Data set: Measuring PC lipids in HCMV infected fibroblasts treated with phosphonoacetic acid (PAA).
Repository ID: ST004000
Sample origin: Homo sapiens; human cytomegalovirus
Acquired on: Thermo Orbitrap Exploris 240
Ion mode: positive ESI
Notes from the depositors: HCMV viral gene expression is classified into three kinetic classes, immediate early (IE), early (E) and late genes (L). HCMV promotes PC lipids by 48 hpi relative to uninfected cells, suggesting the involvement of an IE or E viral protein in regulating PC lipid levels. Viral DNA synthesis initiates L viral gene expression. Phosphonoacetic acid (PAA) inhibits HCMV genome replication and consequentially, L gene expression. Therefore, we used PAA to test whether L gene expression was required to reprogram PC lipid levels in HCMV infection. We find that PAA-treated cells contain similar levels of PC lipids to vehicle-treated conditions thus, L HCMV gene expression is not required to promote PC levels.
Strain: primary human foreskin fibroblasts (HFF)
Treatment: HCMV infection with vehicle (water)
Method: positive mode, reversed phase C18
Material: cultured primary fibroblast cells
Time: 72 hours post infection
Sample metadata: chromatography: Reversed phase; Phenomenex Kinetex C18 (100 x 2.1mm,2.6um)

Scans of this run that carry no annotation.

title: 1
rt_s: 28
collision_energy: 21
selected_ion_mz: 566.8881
mz: [70.3084, 84.3362, 89.4554, 90.8297, 102.7867, 186.6216, 203.0853, 223.7367, 247.7461, 379.3160]
I: [22, 20, 22, 19, 21, 20, 100, 22, 21, 20]

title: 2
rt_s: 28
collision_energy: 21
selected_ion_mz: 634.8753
mz: [81.1408, 98.2126, 113.3022, 113.7971, 158.7810, 163.3732, 190.5066, 419.4857, 423.5928]
I: [75, 85, 78, 100, 85, 84, 87, 87, 83]

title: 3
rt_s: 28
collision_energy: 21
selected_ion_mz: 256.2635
mz: [125.1072, 194.0095, 256.2635]
I: [2, 14, 100]

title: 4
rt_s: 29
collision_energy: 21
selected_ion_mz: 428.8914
mz: [52.0546, 124.8693, 203.0850, 341.0178, 359.0290, 393.2648]
I: [19, 16, 100, 27, 46, 16]

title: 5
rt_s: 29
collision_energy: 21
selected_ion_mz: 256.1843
mz: [104.0558, 125.1067, 194.0093, 203.0850, 256.1841]
I: [1, 2, 15, 10, 100]

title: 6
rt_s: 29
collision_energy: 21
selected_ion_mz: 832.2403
mz: [202.0658, 221.0846, 225.0434, 239.0952, 281.0522, 285.0102, 299.0620, 355.0701, 359.0275, 415.0380, 429.0900, 832.2408]
I: [8, 13, 6, 6, 8, 5, 10, 59, 11, 7, 6, 100]

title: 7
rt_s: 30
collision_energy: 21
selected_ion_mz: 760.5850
mz: [149.0451, 184.0734, 281.0519, 299.0620, 300.0634, 301.0589, 359.0288, 360.0290, 417.0334, 429.0891, 430.0898, 431.0879, 505.1061, 760.5820]
I: [63, 97, 32, 100, 32, 57, 30, 30, 48, 47, 33, 63, 28, 80]

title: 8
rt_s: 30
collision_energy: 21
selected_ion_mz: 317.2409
mz: [96.0980, 102.1277, 171.8874, 219.1393, 224.0897, 235.0170]
I: [28, 100, 27, 28, 27, 28]

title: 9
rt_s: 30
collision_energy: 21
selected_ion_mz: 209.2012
mz: [149.0229, 193.9628, 209.2012]
I: [3, 2, 100]

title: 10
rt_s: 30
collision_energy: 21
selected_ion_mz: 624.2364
mz: [221.0839, 295.1038, 347.6777, 369.1214, 379.8101, 433.2421, 624.2349]
I: [54, 50, 48, 54, 49, 47, 100]

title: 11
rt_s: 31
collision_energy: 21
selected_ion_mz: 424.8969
mz: [83.9554, 130.0638, 134.1769, 158.9641, 169.0161, 174.1864, 176.0737, 205.0901, 288.9223, 353.2437, 424.8966]
I: [22, 22, 25, 100, 24, 26, 25, 24, 51, 28, 87]

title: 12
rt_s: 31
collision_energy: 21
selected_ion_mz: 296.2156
mz: [53.9587, 90.9767, 125.1074, 202.0776, 207.1857, 292.2343, 296.2158]
I: [6, 10, 19, 31, 43, 6, 100]

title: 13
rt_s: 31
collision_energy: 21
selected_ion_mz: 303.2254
mz: [62.9191, 64.9686, 102.1278, 153.1518, 202.0780]
I: [13, 14, 53, 15, 100]

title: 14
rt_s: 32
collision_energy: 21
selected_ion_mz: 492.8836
mz: [102.1277, 158.9642, 203.0853, 318.2454, 492.8837]
I: [100, 32, 11, 9, 17]

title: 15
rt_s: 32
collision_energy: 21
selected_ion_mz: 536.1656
mz: [72.9334, 158.1765, 202.0780, 281.0512, 299.0616, 393.3860, 413.9459, 415.0369, 416.0363, 510.6089, 536.1649]
I: [13, 16, 100, 17, 34, 16, 15, 18, 16, 15, 48]

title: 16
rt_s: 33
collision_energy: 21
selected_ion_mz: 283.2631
mz: [89.0598, 119.0395, 190.8981, 202.0784, 283.2642]
I: [18, 16, 15, 100, 32]

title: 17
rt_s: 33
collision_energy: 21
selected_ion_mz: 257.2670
mz: [73.9195, 85.8829, 202.0774, 227.9624, 257.2666]
I: [9, 9, 47, 11, 100]

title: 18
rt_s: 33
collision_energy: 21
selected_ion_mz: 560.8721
mz: [82.0600, 95.1042, 104.0063, 152.1319, 158.9637, 183.0347, 202.0777, 203.0845, 215.1422, 223.0744, 275.7012, 379.9145, 430.9436, 463.8941]
I: [19, 17, 18, 20, 45, 17, 100, 18, 20, 17, 18, 17, 19, 18]

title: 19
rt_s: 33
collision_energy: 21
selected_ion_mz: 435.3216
mz: [135.1575, 202.0777, 203.0842, 228.7428, 294.1091, 313.7707]
I: [17, 100, 29, 17, 18, 17]

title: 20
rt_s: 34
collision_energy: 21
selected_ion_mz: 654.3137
mz: [88.7480, 116.4362, 116.8242, 127.1494, 157.8377, 163.5915, 202.0777, 430.5448]
I: [21, 18, 19, 19, 20, 19, 100, 22]

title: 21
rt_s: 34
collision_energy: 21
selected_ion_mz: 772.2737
mz: [84.0913, 138.8206, 202.0780, 203.0831, 210.2411, 587.0860, 679.1364, 772.2705]
I: [17, 17, 100, 23, 20, 19, 20, 39]

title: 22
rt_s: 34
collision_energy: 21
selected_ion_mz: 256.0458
mz: [65.9534, 79.0960, 80.9825, 125.1073, 194.0095, 203.0852, 204.9726, 256.0456]
I: [9, 9, 9, 10, 58, 75, 8, 100]

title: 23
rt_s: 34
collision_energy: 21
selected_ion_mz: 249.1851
mz: [75.9926, 77.0551, 164.9212, 249.1844]
I: [18, 18, 19, 100]

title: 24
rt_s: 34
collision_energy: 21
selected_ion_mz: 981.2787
mz: [116.9425, 118.0977, 135.0759, 249.2278, 274.8228, 332.1342, 519.7702, 527.7644, 632.7736, 981.2848]
I: [95, 69, 77, 75, 68, 68, 66, 71, 80, 100]

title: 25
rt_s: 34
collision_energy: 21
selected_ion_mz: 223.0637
mz: [96.9487, 107.0713, 149.0234, 223.0634]
I: [12, 16, 32, 100]

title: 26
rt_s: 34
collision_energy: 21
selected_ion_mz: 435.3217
mz: [63.9304, 77.3769, 80.2077, 114.6810, 137.4762, 322.4079]
I: [94, 82, 82, 100, 84, 94]

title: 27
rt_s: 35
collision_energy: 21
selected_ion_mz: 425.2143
mz: [97.9513, 121.0446, 147.0788, 158.9639, 168.9493, 212.0963, 288.9225, 425.2142]
I: [19, 18, 23, 91, 21, 18, 23, 100]

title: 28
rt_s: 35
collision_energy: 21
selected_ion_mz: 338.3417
mz: [63.0162, 78.8809, 86.9151, 150.8455, 154.9934, 182.7951, 211.8268, 319.2363, 325.8938, 338.3415]
I: [11, 11, 10, 13, 9, 11, 12, 16, 10, 100]

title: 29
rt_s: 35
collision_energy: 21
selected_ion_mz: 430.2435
mz: [90.0340, 98.9841, 158.9642, 430.2442]
I: [30, 72, 100, 48]

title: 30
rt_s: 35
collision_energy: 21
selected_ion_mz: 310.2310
mz: [109.1069, 125.1076, 125.1136, 127.1681, 181.1935, 185.0641, 207.1861, 248.0461, 310.2312]
I: [23, 49, 23, 17, 19, 18, 54, 20, 100]

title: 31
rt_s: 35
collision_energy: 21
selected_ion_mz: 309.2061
mz: [75.1027, 124.8487, 132.8925, 136.0830, 203.0850, 206.2505, 244.1773, 245.0336, 309.2062]
I: [12, 12, 12, 12, 100, 12, 10, 9, 15]

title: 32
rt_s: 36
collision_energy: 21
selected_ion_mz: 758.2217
mz: [149.0449, 221.0846, 225.0440, 239.0944, 281.0511, 299.0616, 341.0182, 355.0689, 359.0285, 415.0357, 429.0891, 475.0041, 503.1088, 758.2212]
I: [10, 7, 3, 5, 14, 32, 9, 14, 13, 16, 12, 3, 13, 100]

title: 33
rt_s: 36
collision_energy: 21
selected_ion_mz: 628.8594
mz: [89.0760, 203.0854, 234.8527, 288.2363, 353.8391, 381.1190, 428.6595, 460.6603, 470.3052, 492.8816]
I: [11, 100, 13, 14, 12, 13, 13, 13, 13, 19]

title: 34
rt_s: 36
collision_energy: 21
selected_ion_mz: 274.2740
mz: [52.2352, 59.1772, 68.8395, 78.1191, 83.1869, 83.2997, 95.2945, 133.3895, 153.3425, 158.9331, 162.7322, 182.7136, 274.2742]
I: [12, 12, 11, 11, 15, 11, 11, 12, 15, 12, 11, 11, 100]

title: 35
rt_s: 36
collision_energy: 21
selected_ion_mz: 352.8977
mz: [63.9648, 80.9478, 202.0889, 203.0693]
I: [51, 63, 100, 51]

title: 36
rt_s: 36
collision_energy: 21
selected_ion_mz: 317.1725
mz: [55.9905, 74.9573, 78.9033, 80.0876, 102.1277, 299.1645, 317.1723]
I: [25, 26, 24, 30, 100, 32, 52]

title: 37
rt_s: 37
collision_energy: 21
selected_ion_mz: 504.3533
mz: [53.8609, 65.3842, 69.8150, 73.4951, 75.3481, 79.0547, 82.1583, 147.8425, 148.3168, 326.8243, 346.5769]
I: [100, 98, 98, 86, 91, 89, 100, 83, 98, 91, 98]

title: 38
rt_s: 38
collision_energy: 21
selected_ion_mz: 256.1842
mz: [61.9033, 68.0397, 82.9340, 194.0093, 256.1841]
I: [2, 2, 1, 13, 100]

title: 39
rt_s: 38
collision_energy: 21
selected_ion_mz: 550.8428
mz: [59.9028, 96.0043, 126.9110, 203.0850, 232.8238, 272.9644, 322.7212, 366.2174]
I: [20, 21, 21, 100, 24, 20, 26, 20]

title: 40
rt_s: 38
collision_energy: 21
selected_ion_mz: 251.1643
mz: [55.0199, 59.0492, 60.9841, 97.1286, 108.0357, 125.0519, 149.1243, 202.0597, 223.0756, 251.1638]
I: [22, 24, 21, 25, 28, 22, 28, 23, 31, 100]

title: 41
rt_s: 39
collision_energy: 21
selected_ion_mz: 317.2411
mz: [51.9769, 79.0961, 102.1277, 140.0839, 304.0023]
I: [28, 29, 100, 29, 28]

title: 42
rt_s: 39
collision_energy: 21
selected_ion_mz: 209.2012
mz: [202.0874, 205.7768, 209.2011]
I: [2, 2, 100]

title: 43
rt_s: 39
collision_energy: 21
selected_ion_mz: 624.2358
mz: [98.9281, 162.0793, 162.8351, 215.2305, 221.0847, 259.8672, 295.1035, 303.2047, 353.9581, 456.4327, 624.2357]
I: [30, 27, 30, 26, 32, 28, 35, 26, 28, 29, 100]

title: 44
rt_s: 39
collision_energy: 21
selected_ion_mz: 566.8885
mz: [78.9935, 90.9140, 104.1101, 203.0850, 238.1550, 323.1670, 365.9484, 547.0344]
I: [15, 15, 17, 100, 18, 15, 15, 15]

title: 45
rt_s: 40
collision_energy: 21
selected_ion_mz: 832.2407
mz: [149.0450, 221.0839, 239.0947, 281.0508, 299.0624, 355.0702, 359.0285, 429.0888, 691.0859, 832.2400]
I: [8, 13, 10, 9, 22, 44, 6, 10, 5, 100]

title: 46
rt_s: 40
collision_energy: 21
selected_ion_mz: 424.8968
mz: [158.9639, 203.0855, 288.9225, 424.8968]
I: [100, 89, 25, 77]

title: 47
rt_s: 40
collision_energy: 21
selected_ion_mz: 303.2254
mz: [60.2823, 91.2677, 102.1277, 102.6916, 124.8178, 267.1861, 271.4337]
I: [38, 31, 100, 37, 36, 31, 31]

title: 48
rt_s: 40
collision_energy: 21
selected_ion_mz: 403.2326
mz: [150.2964, 381.6122]
I: [95, 100]

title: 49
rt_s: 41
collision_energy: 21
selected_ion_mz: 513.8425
mz: [67.1445, 75.6754, 84.7349, 93.3025, 144.5736, 176.2865, 203.0853, 403.0723]
I: [18, 17, 16, 18, 18, 18, 100, 19]

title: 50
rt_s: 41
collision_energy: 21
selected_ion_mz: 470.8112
mz: [61.0300, 63.8958, 76.0543, 118.0996, 203.0854, 247.9568, 271.7876, 279.7118, 282.0381, 300.2748, 459.8066]
I: [18, 17, 18, 18, 100, 19, 17, 17, 17, 18, 19]

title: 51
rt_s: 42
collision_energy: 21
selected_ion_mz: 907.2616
mz: [203.0852, 307.2932, 335.9438, 598.7747, 759.3228]
I: [100, 15, 16, 17, 18]

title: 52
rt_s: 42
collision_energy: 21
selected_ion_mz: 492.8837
mz: [102.1277, 116.8836, 158.9641, 249.1389, 316.9857, 378.1658, 416.6686]
I: [100, 8, 13, 9, 7, 8, 10]

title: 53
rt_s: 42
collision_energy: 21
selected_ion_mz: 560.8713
mz: [63.9758, 84.0598, 88.9019, 99.9822, 102.8665, 158.9644, 203.0858, 272.1166, 438.1735, 495.0210, 524.2659]
I: [11, 14, 15, 12, 14, 17, 100, 12, 14, 13, 14]

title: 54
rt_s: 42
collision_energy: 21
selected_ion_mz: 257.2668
mz: [79.9620, 203.0858, 257.2667]
I: [7, 33, 100]

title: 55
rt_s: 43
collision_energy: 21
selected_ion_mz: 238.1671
mz: [54.0082, 103.9407, 131.0856, 132.0887, 238.1671]
I: [5, 6, 20, 30, 100]

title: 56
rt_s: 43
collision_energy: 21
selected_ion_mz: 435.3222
mz: [83.0610, 141.9490, 203.0853, 303.1195]
I: [17, 17, 100, 18]

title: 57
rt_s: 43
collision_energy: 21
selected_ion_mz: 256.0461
mz: [100.9432, 112.0369, 194.0091, 210.0264, 256.0461]
I: [7, 7, 60, 7, 100]

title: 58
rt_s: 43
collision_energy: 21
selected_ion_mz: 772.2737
mz: [203.0852, 212.2523, 239.0944, 295.1037, 304.8175, 336.4084, 521.4098, 772.2737]
I: [100, 25, 28, 21, 18, 18, 17, 27]

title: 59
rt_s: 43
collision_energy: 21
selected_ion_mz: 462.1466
mz: [57.9842, 60.0809, 69.0060, 107.0826, 152.8159, 420.8109]
I: [79, 95, 79, 83, 80, 100]

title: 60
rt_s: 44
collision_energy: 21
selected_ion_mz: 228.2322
mz: [124.1293, 228.2321]
I: [6, 100]
